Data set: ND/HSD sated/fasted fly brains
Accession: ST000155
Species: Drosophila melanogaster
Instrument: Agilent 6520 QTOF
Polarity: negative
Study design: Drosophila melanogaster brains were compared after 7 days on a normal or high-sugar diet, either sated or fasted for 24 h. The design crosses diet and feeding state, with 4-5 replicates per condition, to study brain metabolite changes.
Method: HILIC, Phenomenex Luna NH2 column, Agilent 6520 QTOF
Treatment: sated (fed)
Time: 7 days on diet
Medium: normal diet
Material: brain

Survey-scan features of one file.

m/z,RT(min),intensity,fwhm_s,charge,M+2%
386.941,12.33,1.9e3,24,-,-
410.822,12.33,1.3e3,20,-,-
354.852,12.33,1.3e3,13,-,-
331.113,12.33,7.7e2,8,-,-
285.101,12.33,7.3e2,6,-,-
304.938,12.35,2.7e3,22,-,-
368.976,12.35,2.5e3,24,-,-
280.895,12.35,1.6e3,19,-,-
276.941,12.35,1.6e3,25,-,-
492.989,12.35,1.2e3,20,-,-
177.984,12.35,1.0e3,35,-,-
392.858,12.35,9.8e2,10,-,-
143.021,12.35,9.0e2,36,-,-
346.848,12.35,8.8e2,21,-,-
344.852,12.36,1.4e3,18,-,-
328.899,12.36,1.3e3,24,-,-
392.853,12.36,1.1e3,15,-,-
248.897,12.36,1.0e3,11,-,-
404.809,12.36,9.5e2,24,-,-
691.978,12.36,9.1e2,33,-,-
516.784,12.36,8.4e2,21,-,-
450.979,12.38,1.4e3,15,-,-
258.986,12.38,1.3e3,39,-,-
183.004,12.38,1.3e3,28,-,-
267.146,12.38,1.2e3,25,-,-
256.855,12.38,1.1e3,10,-,-
362.899,12.38,1.0e3,7,-,-
320.899,12.38,9.6e2,10,-,-
178.981,12.38,9.1e2,10,-,-
302.948,12.38,8.9e2,51,-,-
326.124,12.38,8.5e2,19,-,-
286.972,12.40,2.5e3,27,-,-
352.942,12.40,1.8e3,25,-,-
392.938,12.40,7.5e2,11,-,-
410.985,12.41,2.9e3,24,1,-
306.851,12.41,1.2e3,7,-,-
288.892,12.41,9.5e2,5,-,-
1034.996,12.41,8.6e2,13,-,-
257.042,12.41,8.6e2,5,-,-
352.861,12.43,2.6e3,23,-,-
